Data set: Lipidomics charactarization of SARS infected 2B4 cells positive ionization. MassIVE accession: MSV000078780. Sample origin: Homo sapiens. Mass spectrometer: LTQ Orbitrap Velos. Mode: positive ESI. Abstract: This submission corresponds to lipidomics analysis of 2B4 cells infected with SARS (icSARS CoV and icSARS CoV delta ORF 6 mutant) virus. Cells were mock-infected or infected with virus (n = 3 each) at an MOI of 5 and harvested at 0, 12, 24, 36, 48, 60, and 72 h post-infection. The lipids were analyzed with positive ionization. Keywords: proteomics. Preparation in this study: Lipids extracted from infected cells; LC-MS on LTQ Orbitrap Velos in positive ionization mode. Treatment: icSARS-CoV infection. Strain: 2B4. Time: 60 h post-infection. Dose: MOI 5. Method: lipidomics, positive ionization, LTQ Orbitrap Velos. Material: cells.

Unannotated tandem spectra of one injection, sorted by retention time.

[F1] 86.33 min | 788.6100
**big peaks, over 20%** 184.068 603.652
**mid-size peaks, 5 to 20%** 185.031 647.619 729.534 745.639 771.729
**small peaks, up to 5%** 186.058 746.919 770.636

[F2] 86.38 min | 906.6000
**big peaks, over 20%** 577.722 605.726 635.579 646.685 821.574 889.973
**mid-size peaks, 5 to 20%** 607.768 623.508 624.703 774.585

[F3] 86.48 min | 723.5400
**big peaks, over 20%** 599.527
**mid-size peaks, 5 to 20%** 249.219 625.597 663.503 664.675 705.493 706.523
**small peaks, up to 5%** 364.312 365.145 600.641

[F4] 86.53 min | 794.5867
**big peaks, over 20%** 184.048 457.348 521.625 523.599 549.649 653.618 735.583 777.663
**mid-size peaks, 5 to 20%** 535.469 652.954

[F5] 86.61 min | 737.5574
**big peaks, over 20%** 263.178 719.758
**mid-size peaks, 5 to 20%** 184.153 519.289 583.622 591.778 601.646 613.665 677.534 679.633

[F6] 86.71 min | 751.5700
**big peaks, over 20%** 362.317 364.349 365.285 388.358 390.339 391.379 392.363 610.659 627.541 733.479

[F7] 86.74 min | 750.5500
**big peaks, over 20%** 361.361 364.298 387.361 390.349 392.386 609.608 732.568
**mid-size peaks, 5 to 20%** 366.274 627.725 707.623

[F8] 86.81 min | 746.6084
**big peaks, over 20%** 184.015 605.586 703.570
**small peaks, up to 5%** 184.875 465.356 482.444 623.805 704.503 728.470 729.406

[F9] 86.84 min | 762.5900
**big peaks, over 20%** 184.000 577.577
**mid-size peaks, 5 to 20%** 185.017 186.018
**small peaks, up to 5%** 378.346 478.318 480.365 719.580 745.010 745.874

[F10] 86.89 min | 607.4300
**big peaks, over 20%** 265.308 266.267 551.360
**mid-size peaks, 5 to 20%** 248.233 250.263 267.270 268.221 322.224 532.571 589.616

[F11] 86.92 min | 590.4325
**big peaks, over 20%** 573.440
**mid-size peaks, 5 to 20%** 307.300 529.931 530.757 554.730 572.690
**small peaks, up to 5%** 308.319 309.223 397.278 532.156

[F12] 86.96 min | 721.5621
**big peaks, over 20%** 184.012 185.028 595.452 597.584 606.522
**mid-size peaks, 5 to 20%** 580.663 615.880 661.623 703.763 704.652

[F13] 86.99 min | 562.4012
**big peaks, over 20%** 426.352 457.982 544.566 545.467
**mid-size peaks, 5 to 20%** 237.231 264.271 344.190 434.459 543.694 553.978

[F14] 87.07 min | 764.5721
**big peaks, over 20%** 378.339 623.640 747.043
**mid-size peaks, 5 to 20%** 184.059 387.186 493.471 521.536 705.638 721.473 748.029

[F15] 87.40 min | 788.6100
**big peaks, over 20%** 184.007 603.596
**mid-size peaks, 5 to 20%** 185.025 647.660 729.605 745.499 771.769
**small peaks, up to 5%** 730.711 746.472 770.780

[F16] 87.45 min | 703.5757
**big peaks, over 20%** 184.067
**mid-size peaks, 5 to 20%** 364.334 365.338 685.689 703.582
**small peaks, up to 5%** 339.340 340.406 463.423 541.726 686.629

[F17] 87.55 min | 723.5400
**big peaks, over 20%** 599.608
**mid-size peaks, 5 to 20%** 364.305 365.243 577.584 625.663 664.600 705.580
**small peaks, up to 5%** 569.207 622.457 706.621

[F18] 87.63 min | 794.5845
**big peaks, over 20%** 184.050 521.592 523.636 535.533 549.638 614.763 653.627 735.593 776.949
**mid-size peaks, 5 to 20%** 551.681

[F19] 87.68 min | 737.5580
**big peaks, over 20%** 263.264 475.308 613.485
**mid-size peaks, 5 to 20%** 177.167 184.127 466.129 519.338 596.821 664.615 679.584

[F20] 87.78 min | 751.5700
**big peaks, over 20%** 364.275 365.319 387.297 388.323 390.368 391.362 610.687 627.632 628.721 733.702

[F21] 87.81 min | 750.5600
**big peaks, over 20%** 364.274 387.279 390.350 609.659 732.535
**mid-size peaks, 5 to 20%** 361.290 365.271 392.310 626.645 707.682

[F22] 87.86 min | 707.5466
**big peaks, over 20%** 184.003
**mid-size peaks, 5 to 20%** 185.021 454.192 561.702 581.496 587.648 592.250 647.564 689.675
**small peaks, up to 5%** 580.366

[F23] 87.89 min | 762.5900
**big peaks, over 20%** 184.013 185.059
**mid-size peaks, 5 to 20%** 378.224 577.600 621.562
**small peaks, up to 5%** 186.135 345.696 498.466 719.708 745.626

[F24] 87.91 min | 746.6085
**big peaks, over 20%** 184.021 605.582
**mid-size peaks, 5 to 20%** 703.504
**small peaks, up to 5%** 185.055 463.431 606.638 649.575 704.594 728.514 729.527

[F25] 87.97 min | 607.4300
**big peaks, over 20%** 266.305 267.286 551.438
**mid-size peaks, 5 to 20%** 265.274 268.323 322.308 495.297 589.291 598.583 599.474

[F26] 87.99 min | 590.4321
**big peaks, over 20%** 573.458
**mid-size peaks, 5 to 20%** 283.343 572.506
**small peaks, up to 5%** 205.109 218.241 219.086 266.304 323.228 447.365 503.274

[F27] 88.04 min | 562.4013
**big peaks, over 20%** 280.194 475.335 502.382 526.227 544.592 554.179
**mid-size peaks, 5 to 20%** 279.305 326.258 543.648 545.346

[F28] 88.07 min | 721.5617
**big peaks, over 20%** 184.023 595.458 597.490 606.484
**mid-size peaks, 5 to 20%** 185.061 469.333 616.279 661.560 703.693 704.667

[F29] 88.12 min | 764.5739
**big peaks, over 20%** 184.101 493.441 507.592 524.122 623.623
**mid-size peaks, 5 to 20%** 185.130 378.238 467.458 579.572 746.738

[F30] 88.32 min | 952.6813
**big peaks, over 20%** 544.290 605.744 653.623 692.762 768.680 779.150 821.747 867.697 934.535 936.024

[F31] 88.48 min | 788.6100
**big peaks, over 20%** 184.040 603.586
**mid-size peaks, 5 to 20%** 184.914 729.625 745.572 771.574
**small peaks, up to 5%** 506.368 607.490 647.619 770.611

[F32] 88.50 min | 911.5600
**big peaks, over 20%** 283.007 651.678
**mid-size peaks, 5 to 20%** 629.664 650.641
**small peaks, up to 5%** 284.019 287.048 627.417 649.770 655.567 669.622

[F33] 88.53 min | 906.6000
**big peaks, over 20%** 605.685 607.532 645.806 646.596 821.643
**mid-size peaks, 5 to 20%** 288.069 355.096 579.616 650.727 847.933

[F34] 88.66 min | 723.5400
**big peaks, over 20%** 599.523
**mid-size peaks, 5 to 20%** 249.304 364.269 365.393 600.918 625.659 705.809
**small peaks, up to 5%** 597.495 664.766 706.707

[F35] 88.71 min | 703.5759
**big peaks, over 20%** 184.011 364.312 685.535
**mid-size peaks, 5 to 20%** 365.318 686.328
**small peaks, up to 5%** 339.330 340.302 489.006 568.897 695.076

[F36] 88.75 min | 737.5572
**big peaks, over 20%** 263.230 601.690 663.607
**mid-size peaks, 5 to 20%** 481.726 597.589 611.498 613.590 625.531 639.528 720.787

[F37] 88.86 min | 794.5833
**big peaks, over 20%** 184.029 521.495 523.557 549.502 653.615 735.657
**mid-size peaks, 5 to 20%** 535.514 537.545 551.611 776.652

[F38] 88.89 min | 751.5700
**big peaks, over 20%** 327.787 364.260 365.341 388.367 390.294 391.305 393.383 627.613 733.678 734.460

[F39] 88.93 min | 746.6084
**big peaks, over 20%** 184.019 605.588
**mid-size peaks, 5 to 20%** 623.221 703.488 704.528
**small peaks, up to 5%** 386.323 604.570 606.562 649.550 687.267

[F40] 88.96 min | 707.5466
**big peaks, over 20%** 183.981 185.092
**mid-size peaks, 5 to 20%** 561.615 580.406 581.372 583.634 592.409 609.647 672.842 690.535

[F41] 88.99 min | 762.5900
**big peaks, over 20%** 184.005 185.047 577.676
**mid-size peaks, 5 to 20%** 186.077 378.310 745.405
**small peaks, up to 5%** 476.262 574.911 621.562 719.731

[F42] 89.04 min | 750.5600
**big peaks, over 20%** 364.250 387.333 390.310 392.353 609.550 732.597
**mid-size peaks, 5 to 20%** 184.079 365.374 626.598 707.627

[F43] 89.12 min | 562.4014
**big peaks, over 20%** 544.349 562.406
**mid-size peaks, 5 to 20%** 273.322 362.356 426.370 475.130 520.088 534.473 545.397 546.025

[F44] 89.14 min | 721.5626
**big peaks, over 20%** 184.029 595.386 606.462 704.593
**mid-size peaks, 5 to 20%** 185.057 597.637 616.356 623.645 661.482 703.556

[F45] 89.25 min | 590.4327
**big peaks, over 20%** 572.303 573.423
**mid-size peaks, 5 to 20%** 265.031 335.346 503.403 508.106 534.281 549.886 554.605 555.343

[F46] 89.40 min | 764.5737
**big peaks, over 20%** 184.081 378.404 387.324 493.559 623.517 705.635
**mid-size peaks, 5 to 20%** 401.199 579.665 746.747 747.607

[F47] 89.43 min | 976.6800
**big peaks, over 20%** 786.661 845.491 859.754 892.501 894.509
**mid-size peaks, 5 to 20%** 628.668 714.791 790.690 871.516 889.778

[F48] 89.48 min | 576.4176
**big peaks, over 20%** 237.101 265.293 269.250 340.372 481.280 502.514 558.594 559.536
**mid-size peaks, 5 to 20%** 281.277 568.103

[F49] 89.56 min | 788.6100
**big peaks, over 20%** 184.035 603.629
**mid-size peaks, 5 to 20%** 185.047 647.677 729.596
**small peaks, up to 5%** 506.454 524.492 745.628 770.683 771.609

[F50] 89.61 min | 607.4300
**big peaks, over 20%** 265.264 266.181 267.303 551.303
**mid-size peaks, 5 to 20%** 165.096 268.240 322.299 323.402 495.288 589.488

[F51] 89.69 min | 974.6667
**big peaks, over 20%** 414.110 523.721 627.554 655.696 675.816 828.733 843.528
**mid-size peaks, 5 to 20%** 733.143 860.475 890.676

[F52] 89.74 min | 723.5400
**big peaks, over 20%** 599.620 625.636
**mid-size peaks, 5 to 20%** 249.312 365.289 577.582 597.506 664.596 680.532 705.404 706.452

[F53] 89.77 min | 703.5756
**big peaks, over 20%** 184.019 685.631
**mid-size peaks, 5 to 20%** 364.298 365.285
**small peaks, up to 5%** 184.965 339.329 340.238 577.437 605.575 695.155

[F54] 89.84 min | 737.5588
**big peaks, over 20%** 263.296 591.618 663.588 719.735
**mid-size peaks, 5 to 20%** 184.171 215.079 419.014 475.233 477.390 597.470

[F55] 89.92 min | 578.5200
**big peaks, over 20%** 265.266 321.354 453.309 569.784
**mid-size peaks, 5 to 20%** 136.148 220.277 313.315 342.376 560.833 570.421

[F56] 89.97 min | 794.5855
**big peaks, over 20%** 184.010 521.514 523.537 549.565 653.654 735.537
**mid-size peaks, 5 to 20%** 551.554 611.555 776.539 777.627

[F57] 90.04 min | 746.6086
**big peaks, over 20%** 184.008 605.564
**mid-size peaks, 5 to 20%** 703.514
**small peaks, up to 5%** 185.009 433.934 463.402 504.331 704.489 728.447 729.604

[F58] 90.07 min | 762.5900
**big peaks, over 20%** 184.089 185.077 577.535
**mid-size peaks, 5 to 20%** 186.118 744.640
**small peaks, up to 5%** 378.351 621.885 663.603 701.873 719.586

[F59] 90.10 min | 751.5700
**big peaks, over 20%** 277.273 364.228 365.331 387.345 388.276 390.359 391.335 392.321 627.610 733.728

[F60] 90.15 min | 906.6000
**big peaks, over 20%** 605.622 607.624 646.588 821.696
**mid-size peaks, 5 to 20%** 385.457 606.731 635.637 761.882 847.649 888.929
